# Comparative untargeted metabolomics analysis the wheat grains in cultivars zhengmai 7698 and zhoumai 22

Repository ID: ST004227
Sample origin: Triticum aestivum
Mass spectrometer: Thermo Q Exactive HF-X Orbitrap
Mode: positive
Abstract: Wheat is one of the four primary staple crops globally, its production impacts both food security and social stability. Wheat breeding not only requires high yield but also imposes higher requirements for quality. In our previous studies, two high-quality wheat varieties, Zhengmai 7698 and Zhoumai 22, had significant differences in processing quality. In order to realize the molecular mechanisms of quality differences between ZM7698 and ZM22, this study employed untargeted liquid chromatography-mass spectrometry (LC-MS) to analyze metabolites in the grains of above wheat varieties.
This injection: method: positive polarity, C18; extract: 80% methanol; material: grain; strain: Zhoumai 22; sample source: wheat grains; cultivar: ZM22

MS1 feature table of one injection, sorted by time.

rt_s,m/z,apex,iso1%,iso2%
595,434.219,1.4e7,-,-
595,283.243,7.9e6,-,-
595,338.236,5.5e6,-,-
595,281.267,4.7e6,-,-
595,304.327,1.6e7,-,-
595,597.238,7.3e6,-,-
595,449.266,6.4e6,-,-
595,635.149,5.0e6,-,-
595,320.226,9.2e6,-,-
595,468.316,7.4e6,-,-
595,634.150,6.4e6,-,-
595,305.227,6.3e6,-,-
596,282.196,2.0e7,-,-
596,304.167,2.0e7,-,-
596,303.931,1.8e7,-,-
596,283.268,1.6e7,-,-
596,382.280,7.7e6,-,-
596,995.590,5.1e6,-,-
596,105.070,5.0e6,-,-
596,179.180,4.4e6,-,-
596,501.376,4.4e6,-,-
596,282.344,1.5e7,-,-
596,304.333,1.4e7,-,-
596,304.595,1.2e7,-,-
597,545.403,3.9e6,-,-
597,282.373,1.3e7,-,-
597,331.261,1.2e7,-,-
597,304.382,5.9e6,-,-
597,378.297,4.7e6,-,-
598,305.285,2.2e7,-,-
598,282.334,1.2e7,-,-
598,304.193,1.1e7,-,-
598,881.738,1.0e7,64,-
598,282.217,8.9e6,-,-
598,304.154,7.6e6,32,-
598,282.184,5.7e6,-,-
598,668.454,4.4e6,-,-
598,304.341,1.2e7,-,-
598,304.188,1.1e7,-,-
598,301.075,6.0e6,-,-
598,584.489,5.0e6,-,-
598,282.524,4.8e6,-,-
598,304.536,4.2e6,-,-
599,606.483,2.1e7,41,-
599,487.297,6.0e6,-,-
599,411.362,5.3e6,-,-
599,768.569,5.1e6,-,-
599,413.324,4.8e6,-,-
599,257.267,3.9e6,-,-
599,303.984,3.9e6,-,-
599,263.237,1.4e7,-,-
599,303.249,5.9e6,-,-
599,369.298,5.1e6,-,-
600,337.205,2.3e7,21,-
600,116.986,2.2e7,-,-
600,693.325,1.3e7,56,-
600,245.227,6.5e6,-,-
600,457.350,6.1e6,-,-
600,754.537,5.9e6,-,-
600,221.129,5.6e6,-,-
600,303.219,4.4e6,-,-
600,389.302,4.3e6,-,-
600,838.638,4.0e6,-,-
600,929.655,2.0e7,55,14
600,336.245,9.9e6,-,-
600,281.248,8.2e6,-,-
600,367.270,8.1e6,33,-
600,769.499,8.0e6,-,-
600,519.325,8.0e6,-,-
600,337.167,8.0e6,-,-
600,592.499,7.4e6,-,-
600,866.669,6.2e6,-,-
600,437.360,6.2e6,-,-
600,1231.878,5.4e6,83,-
600,365.200,4.9e6,-,-
600,335.167,4.8e6,-,-
600,746.567,4.6e6,-,-
600,579.387,4.4e6,-,-
601,695.421,2.9e7,41,15
601,335.243,2.5e7,-,-
601,621.417,2.4e7,37,-
601,383.367,1.6e7,37,-
601,605.453,1.5e7,46,-
601,1106.774,7.6e6,91,65
601,923.639,6.4e6,80,-
601,817.543,5.9e6,-,-
601,629.511,5.5e6,35,-
601,443.334,4.4e6,-,-
601,264.240,4.2e6,-,-
601,998.646,4.1e6,-,-
601,991.629,3.9e6,-,-
601,1299.866,3.9e6,91,-
601,355.214,3.8e6,-,-
602,531.261,2.4e7,24,-
602,509.279,1.9e7,30,-
602,675.487,1.2e7,61,-
602,660.553,9.4e6,-,-
602,341.185,8.2e6,-,-
602,435.323,7.7e6,-,-
602,647.559,6.0e6,-,-
